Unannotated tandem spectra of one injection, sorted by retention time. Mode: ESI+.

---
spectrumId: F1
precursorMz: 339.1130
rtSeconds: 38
masses: [98.9739,114.9629,180.9778,218.9191,225.1575,256.9655,260.9639,274.9740,292.9857,339.1115]
heights: [19,28,23,19,13,166,21,28,7,1000]

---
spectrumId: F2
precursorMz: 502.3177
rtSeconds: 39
masses: [88.0761,88.1130,119.0856,415.2123,502.3167]
heights: [54,784,32,47,1000]

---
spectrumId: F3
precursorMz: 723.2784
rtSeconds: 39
masses: [337.1046,409.1621,723.2814]
heights: [439,1000,148]

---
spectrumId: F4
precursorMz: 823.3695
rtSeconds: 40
masses: [409.1620,437.1942,823.3659]
heights: [277,1000,279]

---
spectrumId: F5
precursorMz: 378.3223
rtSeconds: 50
masses: [83.0872,98.9731,100.1124,132.0993,214.9552,216.9495,242.2444,256.9635,257.9672,274.9753,275.9786,284.9734,286.2728,297.0103,298.2423,343.2283,360.3072,378.3213]
heights: [15,18,159,34,49,11,24,178,140,76,57,26,184,11,22,19,12,1000]

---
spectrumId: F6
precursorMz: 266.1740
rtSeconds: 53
masses: [107.9694,121.0286,149.0220,150.0271,206.0896,266.1714]
heights: [90,16,310,224,41,1000]

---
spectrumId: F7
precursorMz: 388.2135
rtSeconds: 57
masses: [57.0733,101.0611,111.0437,129.0544,133.0861,147.0655,163.0758,241.1762,259.1926,328.0830,328.2131,371.2223,371.3174,388.2109]
heights: [16,49,186,241,38,53,128,152,87,59,79,84,343,1000]

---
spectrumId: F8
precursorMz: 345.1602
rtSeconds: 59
masses: [98.9815,104.9920,105.0330,106.0360,107.0400,153.0680,163.0747,164.0775,165.0804,180.9543,181.0127,252.0016,262.9804,263.9864,285.1671,286.8529,303.1795,328.0797]
heights: [102,224,255,179,77,69,714,541,585,70,56,69,1000,59,226,71,103,573]

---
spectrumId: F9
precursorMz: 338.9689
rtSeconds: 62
masses: [73.0646,98.9768,158.9978,174.9395,180.9784,198.9944,216.9861,218.9242,227.1026,227.2001,254.9478,256.9636,257.0035,257.1881,274.9737,279.0380,279.0557,338.9666]
heights: [40,96,49,51,123,66,40,40,105,76,37,868,50,392,290,104,91,1000]

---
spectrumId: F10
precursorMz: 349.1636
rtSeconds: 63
masses: [105.0324,129.0472,149.0254,163.0742,169.0837,227.1242,228.9786,244.8886,245.1338,266.9753,268.8918,286.8943,296.9129,314.2717,314.9269,331.9529,332.9388,349.1625]
heights: [31,14,10,7,64,107,8,20,13,14,9,43,22,27,43,24,15,1000]

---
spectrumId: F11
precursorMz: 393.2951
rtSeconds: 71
masses: [88.1118,138.9130,149.0219,150.0257,151.0279,272.9761,332.8683,347.1770,376.2567,393.2980]
heights: [18,6,11,23,6,16,26,18,18,1000]

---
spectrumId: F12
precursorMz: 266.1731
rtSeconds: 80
masses: [122.0321,149.0241,150.0261,164.9520,192.9555,225.0623,266.1729]
heights: [18,201,288,53,38,27,1000]

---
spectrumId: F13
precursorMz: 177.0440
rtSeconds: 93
masses: [54.9879,56.9693,71.9548,96.9998,98.9759,116.9869,118.0877,119.0304,119.0904,120.0809,134.0956,149.0222,159.0307,162.1011,177.0430]
heights: [100,91,74,47,1000,104,65,62,102,66,366,342,102,107,76]

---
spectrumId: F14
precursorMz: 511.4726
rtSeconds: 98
masses: [59.0636,89.0608,111.0444,181.0813,284.1834,293.1884,426.8809,451.1664,451.2220,451.2943,469.2301,476.2417,494.4139,511.4678]
heights: [52,64,54,23,57,175,70,524,217,72,74,148,76,1000]

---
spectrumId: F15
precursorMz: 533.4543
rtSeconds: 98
masses: [59.0693,133.0838,179.0728,211.0959,295.1577,451.2193,515.4273,533.4513]
heights: [62,13,62,34,40,98,26,1000]

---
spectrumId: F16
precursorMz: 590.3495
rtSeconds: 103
masses: [88.0788,88.1127,119.0879,536.7337,555.3929,573.4065,590.3466]
heights: [19,420,33,18,23,42,1000]

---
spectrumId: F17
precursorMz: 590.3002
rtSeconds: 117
masses: [146.9812,327.2899,473.2642,532.3376,590.2961]
heights: [47,64,487,1000,936]

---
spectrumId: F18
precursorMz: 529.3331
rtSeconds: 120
masses: [86.0986,104.1072,162.9458,184.0702,240.0976,260.9229,327.2882,366.1870,389.1746,445.2003,463.2133,490.7865,492.2770,492.3422,499.7930,500.2943,527.6732,529.3288]
heights: [14,101,15,16,15,12,46,24,12,28,17,14,41,130,70,11,11,1000]

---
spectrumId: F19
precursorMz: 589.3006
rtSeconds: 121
masses: [104.1075,262.0586,311.2578,532.3226,537.7498,548.3040,589.2986]
heights: [62,562,107,349,210,106,1000]

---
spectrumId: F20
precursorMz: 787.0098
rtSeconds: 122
masses: [473.2640,532.3373,533.3403,787.0115]
heights: [278,1000,118,145]

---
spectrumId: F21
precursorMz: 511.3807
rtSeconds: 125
masses: [104.1080,105.1109,125.0001,184.0738,185.0766,328.2934,493.3493]
heights: [223,61,64,1000,301,56,444]

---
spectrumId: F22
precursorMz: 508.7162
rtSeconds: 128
masses: [104.1078,184.0733,262.9800,344.9803,451.2199,492.3390]
heights: [113,827,180,514,1000,492]

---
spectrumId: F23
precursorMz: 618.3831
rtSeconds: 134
masses: [88.1129,473.2779,474.2648,492.3362,533.3397,616.3793,618.3796]
heights: [286,14,63,11,133,13,1000]

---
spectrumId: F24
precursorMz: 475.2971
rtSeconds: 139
masses: [251.0469,256.9641,295.1964,307.1101,313.2029,363.1733,414.9610,419.2334,475.3029]
heights: [596,165,106,460,70,1000,378,887,971]

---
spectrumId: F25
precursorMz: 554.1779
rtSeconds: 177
masses: [207.0324,223.0631,225.0428,266.9990,281.0509,285.0098,297.0837,299.0632,355.0700,371.1015,519.1404,537.1524,554.1755]
heights: [76,285,53,156,186,54,66,63,759,1000,53,80,134]

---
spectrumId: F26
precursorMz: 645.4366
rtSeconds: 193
masses: [301.1409,367.2802,469.2180,525.2578]
heights: [1000,132,50,89]

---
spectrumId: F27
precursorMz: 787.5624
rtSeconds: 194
masses: [309.2100,327.2221,383.2456,401.2571,443.2689,461.2768,635.4910,653.5035,695.5111,727.5389,787.5613]
heights: [173,88,99,74,1000,49,124,90,101,347,873]

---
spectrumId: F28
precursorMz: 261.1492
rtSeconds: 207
masses: [82.9502,98.9763,99.9782,107.0731,116.9880,140.0022,141.0041,158.9963,159.0305,160.0377,201.0237,201.0617]
heights: [118,979,97,134,70,284,153,264,1000,245,91,441]

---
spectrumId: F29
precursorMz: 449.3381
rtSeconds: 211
masses: [59.0624,449.3372]
heights: [1000,861]

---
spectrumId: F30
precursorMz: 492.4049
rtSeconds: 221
masses: [102.1278,251.0463,307.1094,363.1715,419.2351,433.2675,475.2966,492.4028]
heights: [1000,163,212,535,345,68,643,275]

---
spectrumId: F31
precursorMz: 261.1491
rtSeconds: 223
masses: [54.9934,98.9751,99.9801,116.9841,140.0000,140.9590,141.0048,158.9947,159.0319,160.0019,160.0355,177.0418,178.0101,178.0477,201.0177,201.0611,217.1071,220.0596]
heights: [44,1000,270,183,230,105,268,186,328,174,193,95,79,66,56,115,58,73]

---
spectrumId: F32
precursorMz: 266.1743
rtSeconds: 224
masses: [121.0321,122.0351,149.0227,150.0257,183.0101,183.0244,206.0889,206.1152,249.1708,266.1711]
heights: [26,21,421,505,21,21,39,27,49,1000]

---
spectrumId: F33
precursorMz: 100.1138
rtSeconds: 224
masses: [55.0569,58.0314,58.0672,83.0856,100.1129]
heights: [1000,65,96,686,456]

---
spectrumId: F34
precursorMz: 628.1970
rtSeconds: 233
masses: [223.0625,266.9986,281.0505,285.0093,297.0818,299.0617,341.0179,355.0698,359.0272,371.1009,429.0888,445.1202,593.1590,611.1686,628.1950]
heights: [245,155,163,58,80,48,148,890,41,1000,152,247,54,48,418]

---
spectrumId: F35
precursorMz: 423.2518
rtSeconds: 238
masses: [57.0734,167.0348,214.9880,233.0118,251.0525,254.9461,258.9503,293.1394,387.2801,405.2552,406.3540,423.2508]
heights: [58,40,121,94,49,74,75,53,30,124,93,1000]

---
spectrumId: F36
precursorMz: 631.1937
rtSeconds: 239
masses: [223.0630,224.0641,225.0586,268.9941,283.0532,344.0173,355.0688,356.0708,357.0662,358.0669,372.1023,373.0999,374.0988,430.0949,432.0877,447.1215,448.1193,631.1990]
heights: [142,137,168,139,123,147,203,406,437,449,407,655,574,115,250,161,303,1000]

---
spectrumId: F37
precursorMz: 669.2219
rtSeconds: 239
masses: [59.0621,413.2751,609.0841,669.2209]
heights: [216,68,83,1000]

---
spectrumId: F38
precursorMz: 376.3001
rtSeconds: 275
masses: [88.1118,98.9761,256.9640,274.9746,316.9044,317.0226,341.3044,376.2962]
heights: [61,59,1000,256,132,53,72,652]

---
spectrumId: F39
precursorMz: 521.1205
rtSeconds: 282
masses: [147.0647,207.0311,223.0632,225.0437,281.0511,297.0828,299.0617,326.9663,400.9843,415.0365,503.1075,521.1169]
heights: [49,239,730,158,1000,143,422,66,112,109,193,504]

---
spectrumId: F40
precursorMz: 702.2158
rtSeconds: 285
masses: [223.0629,266.9990,281.0512,285.0098,297.0820,299.0616,315.0931,341.0181,355.0699,359.0285,371.1013,429.0886,445.1200,519.1395,667.1766,702.2134]
heights: [190,122,193,53,135,59,41,297,822,85,755,542,525,46,145,1000]

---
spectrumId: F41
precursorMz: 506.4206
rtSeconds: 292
masses: [88.1125,506.4177]
heights: [1000,503]

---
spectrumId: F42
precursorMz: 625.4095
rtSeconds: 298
masses: [105.0699,501.3272,519.3356,565.2475,565.3497,607.3915,625.4098]
heights: [196,26,20,17,42,18,1000]

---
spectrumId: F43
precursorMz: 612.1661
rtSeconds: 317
masses: [207.0314,223.0627,225.0426,266.9986,281.0508,297.0822,299.0620,355.0698,371.1004,373.0784,595.1355,612.1631]
heights: [92,266,64,69,1000,716,405,845,58,102,252,595]

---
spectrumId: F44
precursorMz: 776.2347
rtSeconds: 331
masses: [223.0632,266.9985,281.0509,285.0093,297.0821,299.0620,341.0179,355.0699,359.0282,371.1013,389.1114,415.0367,429.0890,445.1200,503.1076,519.1392,741.1949,776.2319]
heights: [78,57,168,26,76,55,150,491,44,500,35,34,252,266,164,64,182,1000]

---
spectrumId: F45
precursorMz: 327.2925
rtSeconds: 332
masses: [77.0406,85.1044,98.9836,123.1162,152.0600,153.0704,154.0754,168.0556,174.9930,215.0256,215.0372,227.0877,228.0921,233.0359,251.0013,251.0571,309.0723,327.2891]
heights: [108,64,477,70,245,109,63,120,320,206,56,95,74,366,239,60,44,1000]

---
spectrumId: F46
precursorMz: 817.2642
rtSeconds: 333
masses: [59.0621,817.2590]
heights: [120,1000]

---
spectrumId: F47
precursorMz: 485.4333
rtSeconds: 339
masses: [59.0623,88.1137,240.2286,383.1187,389.7650,424.8710,485.4292]
heights: [521,35,44,147,74,39,1000]

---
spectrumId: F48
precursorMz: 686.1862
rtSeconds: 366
masses: [223.0632,266.9989,281.0509,285.0094,297.0833,299.0615,341.0191,355.0700,371.1014,373.0802,429.0880,686.1833]
heights: [153,95,225,47,110,71,54,992,750,62,155,1000]

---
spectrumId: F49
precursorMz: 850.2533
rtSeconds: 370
masses: [223.0628,266.9990,281.0509,297.0823,299.0615,341.0177,355.0700,359.0288,371.1013,415.0370,429.0887,445.1202,503.1072,519.1389,577.1265,815.2147,850.2527]
heights: [44,39,97,45,32,106,495,33,383,21,189,222,67,42,32,166,1000]

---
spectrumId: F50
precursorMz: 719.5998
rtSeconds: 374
masses: [184.0732,185.0762,186.0774,719.5979]
heights: [541,177,66,1000]

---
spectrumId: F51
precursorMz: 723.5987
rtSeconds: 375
masses: [184.0741,185.0773,186.0788,510.5165,516.5163,534.5278,540.5340,664.5250,723.5986]
heights: [52,18,15,13,33,22,137,306,1000]

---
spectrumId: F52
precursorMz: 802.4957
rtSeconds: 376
masses: [207.9996,223.9713,445.2057,463.2137,474.2446,532.2362,579.5327,715.4592,717.6064,799.9106,802.4975]
heights: [34,60,123,110,18,241,124,458,32,19,1000]

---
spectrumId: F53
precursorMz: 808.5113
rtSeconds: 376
masses: [184.0733,451.2188,721.4777,808.5071]
heights: [40,35,500,1000]

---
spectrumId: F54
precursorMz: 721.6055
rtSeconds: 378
masses: [184.0737,185.0766,186.0777,187.0809,703.5977,721.6046]
heights: [205,112,135,31,13,1000]

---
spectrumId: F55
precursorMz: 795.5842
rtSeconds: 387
masses: [579.5345,778.5590,795.5778]
heights: [1000,135,109]

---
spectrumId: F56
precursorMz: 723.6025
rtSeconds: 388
masses: [184.0730,510.5211,534.5319,540.5333,664.5247,721.2645,723.5995]
heights: [48,19,15,145,342,18,1000]

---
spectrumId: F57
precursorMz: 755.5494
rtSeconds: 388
masses: [162.9551,556.5100,572.4816,680.5053,696.4729,739.5773,755.5484]
heights: [17,121,18,58,240,10,1000]

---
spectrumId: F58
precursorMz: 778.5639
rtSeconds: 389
masses: [579.5345,778.5567]
heights: [1000,328]

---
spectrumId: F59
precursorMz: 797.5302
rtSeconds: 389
masses: [556.5038,579.5341,581.5438,680.4999,737.4397,739.5756,797.5314]
heights: [100,34,92,261,30,594,1000]

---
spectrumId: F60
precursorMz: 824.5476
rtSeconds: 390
masses: [554.2161,556.5060,680.4995,737.4482,739.5743,824.5471]
heights: [88,109,250,35,754,1000]

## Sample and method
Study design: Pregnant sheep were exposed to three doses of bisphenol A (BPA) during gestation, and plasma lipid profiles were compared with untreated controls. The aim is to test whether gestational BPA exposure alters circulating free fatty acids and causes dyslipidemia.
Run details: run type: standard; material: lipid standards
Title: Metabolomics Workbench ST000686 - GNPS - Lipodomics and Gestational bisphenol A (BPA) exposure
